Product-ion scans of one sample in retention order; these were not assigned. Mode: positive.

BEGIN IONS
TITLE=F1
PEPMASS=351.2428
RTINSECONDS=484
151.0222 46
169.0196 40
173.0237 40
213.8843 41
243.0726 43
260.1717 40
301.6959 40
311.0210 47
331.0449 45
349.1805 100
END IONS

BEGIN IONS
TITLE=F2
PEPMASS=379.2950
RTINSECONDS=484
173.8753 86
189.0041 75
197.1292 88
215.1839 87
236.8045 100
253.0648 78
270.1036 75
299.1889 75
367.8661 77
376.2643 75
END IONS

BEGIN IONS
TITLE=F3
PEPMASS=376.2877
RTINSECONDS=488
112.0277 71
121.0309 78
130.9977 73
223.0436 100
244.1495 87
265.2507 59
321.2113 56
322.2069 54
357.2679 59
374.2962 75
END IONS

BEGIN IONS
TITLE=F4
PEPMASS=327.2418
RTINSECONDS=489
195.1398 61
215.7623 60
253.9011 61
261.1322 60
269.2216 59
306.8599 59
312.2926 62
325.2302 60
325.2806 100
325.7057 71
END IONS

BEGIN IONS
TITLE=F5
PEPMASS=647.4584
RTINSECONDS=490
343.1930 100
344.1968 25
361.2054 18
END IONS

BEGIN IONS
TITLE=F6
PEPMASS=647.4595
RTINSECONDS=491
264.2669 4
343.1929 100
344.1949 28
361.2028 13
362.2067 8
END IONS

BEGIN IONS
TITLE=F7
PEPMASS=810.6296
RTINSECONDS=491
146.9809 100
184.0731 28
443.2601 17
452.3537 14
604.5425 12
605.5488 35
606.5521 13
627.5317 69
751.5236 21
808.5772 70
END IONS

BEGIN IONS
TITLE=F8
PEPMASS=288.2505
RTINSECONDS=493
105.0695 100
106.0729 39
131.0835 87
133.1004 41
175.1117 51
185.1330 57
203.1775 73
243.2045 43
269.2260 52
270.2294 66
END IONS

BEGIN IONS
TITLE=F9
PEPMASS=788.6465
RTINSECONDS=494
183.9356 6
184.0727 100
185.0822 7
349.2026 6
435.3039 6
457.3390 7
479.2776 7
480.3365 6
784.5580 6
786.5991 9
END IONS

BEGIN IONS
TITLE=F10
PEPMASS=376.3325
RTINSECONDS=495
121.0353 34
184.2219 34
235.1054 31
250.0828 31
265.2496 39
321.2080 100
334.1035 39
348.1022 34
352.7799 33
373.3098 34
END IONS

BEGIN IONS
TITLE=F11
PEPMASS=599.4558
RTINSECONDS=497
165.0907 8
319.1944 89
320.1980 26
321.2186 7
323.1872 7
337.2047 100
338.2076 20
339.2023 5
355.2168 11
356.2165 5
END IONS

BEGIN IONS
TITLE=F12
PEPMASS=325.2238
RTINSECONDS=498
108.9950 43
111.1218 43
149.1309 50
151.9797 44
201.0394 45
226.1863 50
235.8807 48
239.1492 50
246.2247 100
322.2856 47
END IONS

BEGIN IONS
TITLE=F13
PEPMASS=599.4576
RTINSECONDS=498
319.1930 100
319.2640 4
320.1975 22
323.1878 5
336.9093 4
337.2039 83
338.2085 25
355.2144 11
356.2315 6
596.3832 7
END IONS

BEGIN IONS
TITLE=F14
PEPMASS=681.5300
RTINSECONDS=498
325.2105 100
326.2131 25
353.2599 6
363.1573 4
376.3156 5
377.3235 6
379.2800 6
380.2859 4
END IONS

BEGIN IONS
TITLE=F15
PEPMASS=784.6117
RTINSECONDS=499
146.9793 41
184.0722 100
185.0714 8
577.5186 13
579.5349 21
580.5403 12
601.5164 8
726.5042 8
780.5605 7
782.5681 47
END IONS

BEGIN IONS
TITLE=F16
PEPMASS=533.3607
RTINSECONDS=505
136.0766 39
162.0500 43
165.0855 55
188.0681 49
190.0860 35
247.2405 32
267.2839 41
324.2720 100
384.3286 46
430.3240 63
END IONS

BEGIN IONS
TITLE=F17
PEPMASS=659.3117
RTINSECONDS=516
339.2863 100
340.2906 46
341.2919 12
END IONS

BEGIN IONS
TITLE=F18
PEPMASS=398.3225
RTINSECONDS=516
130.9988 50
163.1461 65
209.0301 54
277.1365 54
294.3137 69
299.2201 50
339.2877 100
355.3447 50
361.6580 53
373.2617 69
END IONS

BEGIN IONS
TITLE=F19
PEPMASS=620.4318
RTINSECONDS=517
184.0721 28
240.2667 30
298.2540 65
299.2609 18
326.2474 21
339.2833 46
411.3389 100
412.3389 21
439.3340 85
440.3379 30
END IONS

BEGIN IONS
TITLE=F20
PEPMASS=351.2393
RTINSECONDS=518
109.0987 25
117.0891 27
159.1108 28
178.1250 26
261.1810 28
281.2156 24
282.2207 28
289.2077 56
349.1835 100
349.2980 47
END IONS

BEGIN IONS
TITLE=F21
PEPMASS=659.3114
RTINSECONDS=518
337.2755 4
339.2862 100
340.2899 68
341.2901 11
345.2097 8
351.2268 62
352.2293 15
END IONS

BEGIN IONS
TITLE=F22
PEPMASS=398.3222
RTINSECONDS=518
95.0904 75
107.0886 89
119.8370 75
209.1282 75
222.2280 67
229.0324 76
294.3153 100
319.3680 72
339.2869 66
352.2985 91
END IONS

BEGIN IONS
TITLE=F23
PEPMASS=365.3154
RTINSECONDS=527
181.9418 82
207.0584 85
226.9458 87
276.2392 82
288.2139 100
343.2380 82
353.6697 82
358.8291 84
362.6948 87
363.2801 93
END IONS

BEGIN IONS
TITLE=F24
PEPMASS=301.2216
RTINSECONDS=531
150.1336 7
156.1803 4
238.2271 4
239.2354 5
240.2414 12
257.2468 36
258.2490 100
259.2537 8
275.2566 6
276.2605 12
END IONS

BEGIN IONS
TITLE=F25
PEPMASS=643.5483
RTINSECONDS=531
184.0720 5
301.2105 100
302.2131 22
365.3009 55
366.3054 16
387.2831 15
388.2838 4
640.4083 4
END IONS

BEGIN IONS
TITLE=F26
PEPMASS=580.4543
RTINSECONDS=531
104.1105 18
166.0711 8
180.0361 9
184.0710 53
268.3050 8
301.2097 100
302.2162 24
324.2674 8
362.2972 9
578.4545 10
END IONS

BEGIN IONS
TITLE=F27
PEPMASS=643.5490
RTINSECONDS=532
184.0744 6
264.2670 6
301.2102 100
302.2120 17
345.2118 6
346.2094 5
365.3010 63
366.3045 20
387.2816 14
END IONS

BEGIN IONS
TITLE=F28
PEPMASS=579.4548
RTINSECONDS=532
184.0723 31
253.2167 6
301.2112 100
302.2158 20
303.2148 6
310.6983 7
320.2566 6
325.2081 19
529.7813 6
577.5142 8
END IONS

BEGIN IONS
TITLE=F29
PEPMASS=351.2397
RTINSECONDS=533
98.0595 29
138.0996 31
184.0706 38
264.2651 52
266.2782 33
297.8790 30
306.1699 36
320.2939 71
331.2156 29
349.1848 100
END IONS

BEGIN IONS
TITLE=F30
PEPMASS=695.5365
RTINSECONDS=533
146.9804 23
351.2230 28
352.2282 20
365.2989 38
366.3043 20
439.3104 20
490.4616 19
512.4416 100
513.4464 55
636.4308 18
END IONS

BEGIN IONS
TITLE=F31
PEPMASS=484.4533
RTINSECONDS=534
129.0521 84
142.0260 87
199.1257 90
289.0859 78
356.2446 88
363.1798 100
380.0653 79
409.2563 96
418.3215 94
441.2307 82
END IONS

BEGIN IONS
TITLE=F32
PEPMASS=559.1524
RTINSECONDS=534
165.1262 9
224.0724 10
301.2103 100
347.1263 9
350.2916 12
359.1154 9
372.2249 9
414.2906 10
556.3074 13
557.3352 10
END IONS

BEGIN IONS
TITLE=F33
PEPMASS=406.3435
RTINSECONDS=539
210.1304 36
211.0398 32
221.1761 29
289.1610 34
306.2751 32
332.1322 30
339.2254 38
360.3240 100
361.3172 30
403.3103 29
END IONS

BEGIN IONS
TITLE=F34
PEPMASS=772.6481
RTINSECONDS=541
172.8225 14
184.0717 100
185.0765 12
339.2864 17
412.2896 13
484.2831 12
586.5193 16
769.5828 14
770.5921 15
770.6492 12
END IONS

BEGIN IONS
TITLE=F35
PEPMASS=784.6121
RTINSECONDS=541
146.9814 5
184.0721 100
503.2521 4
579.5289 5
670.7990 4
724.5634 5
782.5697 6
END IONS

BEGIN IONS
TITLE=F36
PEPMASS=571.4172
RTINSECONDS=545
158.0657 37
176.9917 49
219.2126 34
268.2660 33
303.1075 42
367.3132 34
433.2646 34
527.3496 70
528.3323 40
569.3153 100
END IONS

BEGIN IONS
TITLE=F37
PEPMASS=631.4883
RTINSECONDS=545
162.0323 11
188.0300 12
191.0346 11
327.2245 100
328.2265 32
569.3558 15
606.5130 11
612.4708 13
628.4313 73
629.4310 43
END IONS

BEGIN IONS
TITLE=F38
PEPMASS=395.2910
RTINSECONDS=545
139.9803 26
195.1259 25
238.0748 29
294.2268 32
319.9933 33
327.2240 55
336.1819 46
392.3197 100
393.2112 61
393.3231 42
END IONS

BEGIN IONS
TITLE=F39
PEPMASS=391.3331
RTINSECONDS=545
111.1176 82
124.0259 92
133.0859 95
141.1739 82
209.0472 74
267.2631 75
388.2936 94
389.0781 86
389.1605 74
389.1964 100
END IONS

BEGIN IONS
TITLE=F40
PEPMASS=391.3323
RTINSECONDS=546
167.0650 80
224.0018 78
270.0778 70
271.3119 100
279.1107 87
327.2249 97
340.2852 71
367.8133 75
372.9631 71
389.1477 74
END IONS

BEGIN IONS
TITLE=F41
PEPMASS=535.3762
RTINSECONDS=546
113.0069 21
136.0743 45
268.0675 23
268.2986 38
293.1327 20
309.2572 21
326.2856 100
511.5111 20
523.5500 21
532.3391 28
END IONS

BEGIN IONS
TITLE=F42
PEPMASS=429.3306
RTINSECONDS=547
146.0712 77
161.1297 64
162.0263 62
165.0908 61
173.0685 60
279.9789 62
284.2973 80
326.2943 100
326.3035 80
346.6528 70
END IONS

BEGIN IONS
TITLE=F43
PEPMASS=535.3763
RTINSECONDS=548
117.0567 13
136.0767 39
190.0861 19
210.0237 14
222.0551 28
268.2988 29
326.2865 100
327.2918 29
328.2902 21
518.3277 25
END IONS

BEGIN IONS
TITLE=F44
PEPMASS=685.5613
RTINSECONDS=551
129.0659 12
263.8109 10
276.2628 9
325.7097 11
326.2664 10
327.2284 100
328.2316 16
381.2983 10
408.3321 9
683.4365 33
END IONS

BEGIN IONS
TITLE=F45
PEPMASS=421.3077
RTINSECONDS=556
121.9785 33
123.0840 38
321.0444 36
332.2735 40
338.1562 34
353.2414 100
362.2787 34
366.2353 59
371.8995 39
406.2602 37
END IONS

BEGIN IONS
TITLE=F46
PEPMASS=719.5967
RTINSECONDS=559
184.0719 100
185.0735 30
225.0928 7
265.8342 8
361.1868 7
385.2185 8
423.1538 7
425.2805 10
529.3660 7
593.4581 8
END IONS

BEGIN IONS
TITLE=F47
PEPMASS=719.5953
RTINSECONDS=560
175.9829 6
184.0724 100
185.0773 9
290.8206 6
291.1416 10
333.9179 6
385.2377 8
546.7250 7
701.5488 8
717.4198 6
END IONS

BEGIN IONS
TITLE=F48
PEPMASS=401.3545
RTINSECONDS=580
135.1155 62
149.1321 67
175.1090 65
234.7699 63
249.2623 71
253.1877 80
261.9622 71
287.2488 62
354.2762 69
365.3140 100
END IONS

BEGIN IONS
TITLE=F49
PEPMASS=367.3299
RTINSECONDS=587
129.9873 17
182.7963 19
209.0414 20
267.7774 23
301.9656 20
329.9867 17
364.1971 22
365.1248 18
365.1583 44
365.3011 100
END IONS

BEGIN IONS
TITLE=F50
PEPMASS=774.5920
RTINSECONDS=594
146.9824 10
184.0726 100
185.0728 8
756.5436 15
757.5566 12
770.5243 7
771.4808 24
771.6227 7
772.5004 14
772.6152 13
END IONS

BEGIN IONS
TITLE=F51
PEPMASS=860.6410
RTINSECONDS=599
184.0710 10
250.2502 18
262.2515 100
263.2572 23
280.2641 25
518.4892 37
519.4991 12
536.5026 27
842.5972 38
843.5975 15
END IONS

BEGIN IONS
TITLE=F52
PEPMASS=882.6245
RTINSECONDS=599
146.9803 45
184.0741 100
229.1492 41
293.9809 45
311.2069 43
614.4382 48
640.4657 42
700.5267 48
815.5006 62
879.5953 55
END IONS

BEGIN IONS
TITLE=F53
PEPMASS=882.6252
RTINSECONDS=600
184.0710 100
265.2472 36
520.1133 29
606.9047 37
759.3124 32
770.2612 29
878.5956 31
878.6952 50
879.6905 67
880.6867 33
END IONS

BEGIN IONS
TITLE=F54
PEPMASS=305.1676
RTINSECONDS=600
127.1135 30
149.0459 31
158.9739 70
160.9703 34
201.7594 37
203.0926 31
257.2440 35
276.0376 37
303.1039 100
303.1346 36
END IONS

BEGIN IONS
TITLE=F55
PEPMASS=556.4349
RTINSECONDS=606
172.0778 12
188.0700 12
268.2986 12
326.2833 50
354.2830 24
439.3699 86
440.3740 14
441.3674 12
467.3681 100
468.3697 26
END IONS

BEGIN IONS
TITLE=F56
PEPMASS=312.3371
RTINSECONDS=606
192.1306 86
200.2027 76
226.9502 82
251.2327 94
253.1314 74
274.9020 98
294.2815 100
296.3307 92
310.1378 96
END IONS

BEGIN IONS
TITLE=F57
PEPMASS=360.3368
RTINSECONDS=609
147.1167 86
158.9651 89
184.0796 89
231.0479 100
235.7620 94
236.0126 90
247.2503 89
282.3040 92
301.1255 92
304.7138 87
END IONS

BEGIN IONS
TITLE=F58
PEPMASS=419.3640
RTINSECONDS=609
149.0243 57
155.0068 56
184.0575 59
225.0602 100
271.0728 65
361.1551 55
416.2864 67
417.1372 68
417.2911 67
417.3465 75
END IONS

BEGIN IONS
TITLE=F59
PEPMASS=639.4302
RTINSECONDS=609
215.0647 29
243.1722 33
301.1389 53
355.3298 36
569.3080 50
570.3221 46
581.3896 37
610.3072 33
636.5305 68
637.5287 100
END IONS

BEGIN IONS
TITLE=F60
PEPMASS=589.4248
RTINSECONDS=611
104.1048 52
109.1016 56
186.0004 60
322.3475 83
323.3466 100
337.3151 57
380.3311 74
381.3315 82
523.9185 57
525.2946 72
END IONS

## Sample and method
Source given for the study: Homo sapiens
MS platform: maXis
Study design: Tandem MS dataset of lung samples from cystic fibrosis patients, extracted with ethyl acetate or methanol. The design compares the two extraction solvents across samples.
Preparation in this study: Samples extracted with ethyl acetate or methanol; analysed by LC-MS/MS on a maXis qTOF instrument.
Run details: clinical group: cystic fibrosis; extract: methanol
Dataset: Lung cysticFibrosis tandemMS
Repository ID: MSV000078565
